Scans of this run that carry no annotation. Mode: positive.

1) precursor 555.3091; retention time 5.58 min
81.0678 31, 85.0272 41, 90.0588 22, 107.0839 28, 110.0685 26, 122.0284 29, 130.0492 65, 133.1012 22, 135.1192 27, 157.0539 29, 183.0691 22, 187.1482 21, 189.1652 34, 203.1824 22, 270.7920 22, 299.1010 26, 333.2089 108, 334.2115 30, 353.1934 28, 357.2796 38, 415.3328 22, 429.2437 23, 464.0735 24, 552.3232 87, 553.2623 26, 553.3328 29, 553.3847 30, 555.3099 1000

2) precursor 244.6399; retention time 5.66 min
79.0546 42, 81.0708 44, 85.0870 36, 119.0894 45, 137.0564 41, 145.1023 101, 163.0755 49, 165.0998 42, 170.0803 40, 171.1225 47, 172.1223 32, 177.0384 54, 178.0527 47, 179.0982 32, 183.0901 40, 185.0851 36, 190.0970 70, 191.1028 65, 206.1171 57, 215.1269 50, 217.0819 34, 224.1266 435, 229.0688 49, 233.1321 968, 233.8562 35, 235.1199 39, 239.1858 61, 242.1371 1000

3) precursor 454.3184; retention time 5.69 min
111.0805 32, 125.9792 41, 129.1110 40, 145.1024 51, 147.1155 42, 149.1027 35, 162.1163 51, 178.0824 49, 210.1570 34, 212.1740 34, 277.1621 33, 281.1711 44, 305.1759 33, 310.1362 68, 312.2087 44, 328.1462 70, 335.1278 37, 355.2665 56, 357.2827 34, 381.2928 33, 387.2532 36, 415.2820 38, 417.2649 43, 419.2960 37, 445.2534 37, 452.2520 37, 452.3050 33, 454.3180 1000

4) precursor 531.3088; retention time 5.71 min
85.0282 64, 124.0401 37, 130.0497 65, 137.0967 38, 144.0989 37, 145.1018 52, 149.0967 37, 189.1693 32, 199.1525 54, 203.1371 43, 216.0967 38, 233.1509 39, 239.1671 44, 309.2081 251, 310.2149 36, 355.2587 83, 377.2560 35, 380.2159 40, 395.3006 82, 396.3067 45, 413.3067 350, 414.3072 150, 431.2815 39, 438.1794 34, 467.3521 36, 529.3243 46, 529.3629 51, 531.3115 1000

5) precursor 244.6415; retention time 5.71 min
81.0654 61, 121.0391 49, 124.0867 56, 128.0672 54, 131.0010 51, 140.0146 66, 143.0563 61, 153.0833 115, 176.0905 81, 183.0869 127, 196.0970 152, 197.0973 73, 198.1470 59, 198.2159 59, 203.0583 56, 206.1244 100, 215.1134 130, 216.9994 73, 224.1019 54, 224.1286 376, 226.1807 86, 233.1347 604, 233.2879 86, 234.1340 81, 237.1352 71, 238.1175 54, 242.1369 1000

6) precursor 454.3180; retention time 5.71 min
85.0274 71, 95.0867 50, 104.0793 65, 109.1033 49, 127.0564 54, 127.1123 58, 133.1025 54, 137.1006 62, 137.1322 73, 147.1155 63, 159.1204 63, 162.1115 84, 177.1302 67, 191.0925 54, 213.1635 52, 253.1455 68, 273.1819 57, 285.1205 78, 331.6765 55, 381.3086 70, 394.3267 65, 397.2879 58, 402.4932 80, 437.2065 55, 439.2772 57, 440.2999 50, 452.3394 57, 454.3177 1000

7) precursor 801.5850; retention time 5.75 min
99.0867 34, 133.1032 34, 185.1362 40, 199.1517 35, 213.1647 68, 225.1639 62, 227.1779 36, 245.1620 39, 273.1874 38, 299.1502 34, 304.1732 44, 337.2535 73, 343.2704 43, 355.1893 53, 355.2628 1000, 356.2678 254, 357.2736 73, 373.2735 678, 374.2794 234, 390.1967 44, 391.2007 39, 391.2888 195, 393.2253 63, 409.3060 53, 464.2337 38, 465.2552 44, 639.6818 40, 791.9053 36

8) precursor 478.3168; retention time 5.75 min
121.0997 62, 123.0540 62, 144.1043 59, 147.1191 63, 155.1457 51, 189.1291 58, 209.1582 53, 237.1437 57, 243.2198 49, 268.1187 70, 269.8360 44, 286.2277 51, 307.1648 44, 335.1894 65, 346.1855 43, 347.2271 101, 353.2045 101, 354.2075 70, 355.2677 72, 387.2538 64, 415.2739 43, 425.2221 48, 440.3215 65, 462.3224 48, 475.2750 114, 476.1889 54, 476.3036 90, 478.3159 1000

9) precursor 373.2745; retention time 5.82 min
81.0702 128, 109.1003 107, 119.0848 166, 121.0993 112, 131.0873 140, 135.1183 91, 145.1050 122, 147.1157 130, 149.1328 152, 157.0892 91, 159.1154 124, 173.1293 93, 175.1527 176, 187.1509 97, 196.1548 110, 199.1464 233, 207.1406 91, 221.1583 87, 247.1732 160, 249.1920 124, 279.2289 93, 335.2295 107, 337.2507 160, 355.2609 1000, 356.2685 164, 357.2800 578, 371.2614 101, 373.2787 706

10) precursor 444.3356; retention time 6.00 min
85.0284 86, 95.0840 58, 103.0455 37, 122.1054 35, 128.0763 48, 129.1017 48, 130.0479 36, 133.0639 100, 146.1051 37, 152.0642 38, 157.0954 39, 157.1269 36, 171.1320 35, 181.1227 36, 213.1848 35, 247.2069 37, 273.1465 35, 285.1345 36, 287.1519 35, 289.2242 39, 301.2391 84, 317.2242 53, 327.1247 35, 339.2804 47, 367.2374 40, 425.3025 40, 437.0376 35, 444.3330 1000

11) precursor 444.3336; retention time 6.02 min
81.0672 52, 85.0297 111, 133.0663 84, 135.1201 54, 157.0588 43, 192.1136 57, 197.0852 43, 213.1518 87, 237.2182 46, 239.1385 47, 252.1388 57, 255.1548 38, 290.1855 50, 292.1158 39, 301.2333 49, 327.1819 41, 339.2526 86, 391.2319 39, 397.2552 47, 407.2952 53, 428.2343 52, 428.7635 39, 429.2935 56, 442.2216 45, 442.2657 82, 442.2974 52, 442.3574 97, 444.3337 1000

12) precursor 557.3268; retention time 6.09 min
84.0826 17, 85.0275 21, 118.0316 11, 121.1010 16, 122.0272 24, 130.0516 11, 130.0871 29, 164.0417 30, 177.1254 11, 189.1737 13, 205.1949 12, 243.1490 11, 274.1181 12, 276.1378 13, 277.2194 11, 335.2242 68, 336.2279 17, 380.2771 14, 428.2770 20, 465.2520 14, 486.2636 14, 511.2403 12, 521.2827 12, 530.8016 15, 554.3532 14, 555.3110 18, 555.3766 14, 557.3289 1000

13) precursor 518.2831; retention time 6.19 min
105.0741 74, 119.0855 58, 161.1325 59, 167.1076 43, 225.1716 43, 355.2700 132, 357.2158 50, 373.2755 53, 395.2275 217, 413.2368 460, 414.2402 87, 415.2563 55, 431.2474 709, 432.2536 197, 449.2590 523, 450.2606 224, 454.2760 45, 467.2699 539, 468.2750 71, 469.2708 59, 485.2821 46, 495.2642 1000, 496.2660 190, 497.2762 55, 513.2762 62, 515.2820 59, 515.3080 47, 516.3666 84

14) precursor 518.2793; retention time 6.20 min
335.2350 48, 373.2661 62, 395.2269 101, 396.2318 46, 413.2364 501, 414.2441 173, 431.2491 365, 432.2530 119, 443.3185 51, 449.2577 519, 450.2614 115, 467.2722 399, 468.2722 115, 485.2821 46, 495.2599 1000, 496.2655 299, 497.2706 58, 498.2380 52, 498.4951 71, 499.2893 68, 503.2868 58, 513.2723 72, 514.2841 74, 515.2713 48, 515.3088 70, 515.3806 69, 515.7786 60, 516.3091 62

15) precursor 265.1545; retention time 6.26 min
107.0882 265, 113.9623 349, 122.1080 301, 135.0562 385, 135.1175 313, 143.0939 446, 160.1320 313, 173.9963 337, 191.1231 337, 193.1219 325, 197.1028 398, 199.0399 361, 215.1222 410, 219.0826 554, 224.1216 603, 225.1334 349, 226.0570 337, 232.1137 663, 233.1220 566, 234.1212 470, 235.1175 422, 237.9726 361, 243.1313 277, 244.1230 603, 245.1424 1000, 252.1390 614, 254.1454 554, 256.1544 301

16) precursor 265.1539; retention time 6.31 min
83.0873 348, 93.0732 424, 121.1013 394, 127.0803 470, 147.0772 348, 163.0658 697, 170.0615 561, 171.1198 364, 179.1122 379, 185.1263 470, 190.0519 364, 193.1298 394, 204.0172 470, 215.0177 379, 224.0866 394, 224.1297 1000, 225.1225 424, 226.0292 424, 233.1084 455, 233.1337 409, 234.0424 424, 235.1157 439, 238.1504 333, 239.0972 333, 244.1267 697, 254.1115 545, 256.1443 606, 263.1057 439

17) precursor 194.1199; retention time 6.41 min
112.1036 89, 135.0444 447, 164.9848 82, 177.0191 68, 181.2129 129, 184.1779 82, 188.1236 114, 194.1216 1000

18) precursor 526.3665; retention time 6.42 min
93.0710 41, 136.0655 30, 142.0278 1000, 149.1311 59, 159.1184 31, 163.1509 49, 173.1316 44, 203.1805 68, 241.1281 31, 241.1980 31, 255.2173 54, 257.2317 47, 285.2609 34, 367.3395 190, 368.3490 77, 385.3454 121, 386.3491 56, 473.3302 32

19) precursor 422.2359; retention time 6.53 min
93.0735 91, 119.0906 122, 123.1192 120, 133.0998 148, 147.1168 117, 157.1069 203, 163.0240 125, 169.1064 81, 172.0252 245, 191.1787 195, 242.1907 83, 265.1827 86, 285.2334 81, 291.2016 83, 305.2332 96, 317.1959 122, 336.1927 128, 346.2669 112, 355.2734 83, 359.2002 83, 366.2836 89, 371.0251 96, 379.2271 96, 385.2736 102, 416.3007 120, 420.2454 128, 420.3655 117, 422.2415 1000

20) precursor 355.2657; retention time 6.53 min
97.0999 75, 105.0719 70, 107.0882 112, 109.0999 112, 111.0694 72, 113.0620 70, 119.0848 82, 123.1163 84, 133.1061 91, 171.1143 75, 172.0840 89, 179.0542 86, 179.1480 72, 189.1249 77, 189.9435 75, 195.1459 105, 199.1479 131, 245.1527 96, 245.2310 98, 259.0938 84, 261.1864 72, 310.3038 79, 317.1068 84, 337.2528 206, 338.2640 103, 339.2587 110, 339.2931 72, 355.2678 1000

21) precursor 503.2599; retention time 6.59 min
119.0864 372, 130.0685 179, 133.1040 229, 134.0602 202, 135.0741 238, 145.1032 188, 156.1818 157, 162.0233 605, 166.0851 390, 175.0883 197, 179.0592 354, 206.1843 179, 213.1679 157, 237.1497 251, 257.1942 170, 286.2219 161, 324.2312 179, 356.2196 188, 367.1911 179, 377.2411 193, 410.2157 1000, 459.2072 220, 469.2362 211, 485.2478 596, 500.3408 381, 501.3198 301, 501.3659 233, 503.2594 996

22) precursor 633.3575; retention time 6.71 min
81.0694 35, 85.0281 40, 109.1015 43, 121.1025 27, 129.0717 38, 130.0860 58, 131.0863 26, 133.1003 23, 136.0390 33, 145.0625 53, 159.1031 29, 183.0635 60, 209.1506 28, 215.0423 25, 243.1451 31, 321.2618 25, 357.2845 45, 358.2840 31, 382.3362 23, 410.2162 31, 411.2539 37, 413.2349 32, 431.2458 24, 456.3154 44, 515.6116 24, 630.4158 26, 631.3724 28, 633.3562 1000

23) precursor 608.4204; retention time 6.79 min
175.1487 46, 195.1382 42, 215.1818 47, 244.2101 42, 247.1705 88, 275.2002 66, 339.2723 44, 357.2820 1000, 358.2813 216, 359.2945 45, 395.2248 144, 402.2622 72, 410.2630 56, 413.2390 305, 429.2284 107, 431.2517 340, 432.2552 103, 447.2415 246, 448.2429 58, 449.2587 464, 450.2658 156, 451.2584 41, 465.2600 42, 467.2703 158, 599.4222 96, 599.9177 52, 600.4204 55, 608.4206 869

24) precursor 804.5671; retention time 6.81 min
357.2805 360, 358.2853 116, 375.2918 30, 408.3124 67, 410.3280 87, 413.2684 414, 414.2710 107, 415.2836 1000, 416.2864 222, 417.2922 38, 431.2483 48, 433.2934 161, 434.2965 43, 449.2605 94, 607.4156 63, 607.9139 64, 608.4207 255, 608.9239 228, 609.4230 99, 785.5930 37

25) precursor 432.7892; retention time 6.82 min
119.0869 88, 135.1172 43, 147.1190 71, 149.1341 55, 175.1516 50, 195.1380 47, 215.1807 118, 229.1581 46, 237.2229 46, 243.2141 58, 247.1731 77, 357.2800 1000, 358.2843 168, 394.2618 51, 395.2254 105, 403.2696 226, 403.7727 132, 404.2705 68, 412.2762 799, 412.7769 391, 413.2398 310, 413.2813 105, 414.2390 84, 415.2865 43, 421.2809 761, 421.7832 303, 422.2766 92, 431.2498 455

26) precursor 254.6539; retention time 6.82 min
81.0688 122, 95.0883 140, 97.1030 151, 133.1015 86, 143.0792 130, 145.0539 86, 161.1315 127, 164.0813 177, 168.0804 158, 170.0791 213, 171.1221 104, 175.0856 91, 175.1548 88, 177.0855 247, 178.0941 91, 181.0955 88, 184.0974 242, 197.1036 192, 216.1322 239, 224.1255 190, 225.1346 1000, 234.1405 917, 237.0816 132, 239.0832 109, 242.1446 112, 243.1368 177, 246.1521 320, 252.1195 104

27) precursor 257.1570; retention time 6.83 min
109.1029 126, 143.0548 128, 150.0648 138, 161.1319 74, 170.0807 120, 178.0899 84, 184.0982 179, 185.1037 99, 194.0533 76, 197.1065 115, 204.1088 85, 213.0816 99, 216.1306 199, 217.0797 87, 225.1363 919, 228.1389 108, 231.0952 146, 233.1294 82, 234.1414 1000, 235.1349 74, 237.1448 181, 239.0972 128, 242.1367 105, 243.1457 175, 246.1495 830, 253.1134 94, 255.1533 173, 257.1573 120

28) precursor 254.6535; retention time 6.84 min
93.0681 112, 107.0822 149, 109.0291 91, 109.1021 149, 135.1155 130, 137.0629 104, 151.0636 94, 160.0759 86, 170.0819 177, 175.1488 91, 177.0863 170, 178.0908 188, 181.1030 86, 184.0964 245, 186.0889 97, 197.1051 206, 207.1304 165, 213.1297 138, 216.0725 102, 216.1269 99, 225.1352 898, 233.1304 353, 234.1395 1000, 236.8655 104, 237.1418 146, 243.1402 193, 245.1392 167, 245.8470 107

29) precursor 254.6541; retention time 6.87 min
107.0800 144, 109.1030 196, 144.0653 96, 170.0787 155, 171.0957 120, 177.0451 100, 177.0853 103, 181.0163 96, 184.0909 261, 191.1055 100, 197.1112 120, 201.1151 96, 207.1248 244, 216.1304 467, 221.1001 172, 225.1358 1000, 227.1148 144, 233.1345 316, 234.1054 100, 234.1413 708, 236.8597 120, 237.1494 100, 243.1283 127, 246.1473 247, 250.0164 103, 250.9917 110, 253.1181 131

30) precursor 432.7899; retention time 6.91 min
119.0827 94, 131.0851 80, 135.0809 72, 147.1176 115, 181.1227 69, 195.1359 80, 261.1825 76, 273.1908 71, 275.2050 147, 357.2809 1000, 358.2795 136, 395.2229 83, 396.2343 65, 403.2608 198, 403.7710 147, 411.2730 84, 412.2766 880, 412.7791 489, 413.2382 488, 413.7762 147, 415.2419 94, 421.2820 723, 421.7757 247, 422.7892 71, 430.2998 173, 431.2039 71, 431.2474 741, 432.7886 68

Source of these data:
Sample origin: Mus musculus
MS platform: maXis
Sample: treatment: high-fat diet; health: NASH, HCC, CD8KO; extract: ethanol-water (9:1); material: feces; method: reverse phase C18, ESI positive, maXis Impact HD; genotype: Cd8a knockout; antibiotics: none; strain: C57Bl/6; time: 11 months
Study: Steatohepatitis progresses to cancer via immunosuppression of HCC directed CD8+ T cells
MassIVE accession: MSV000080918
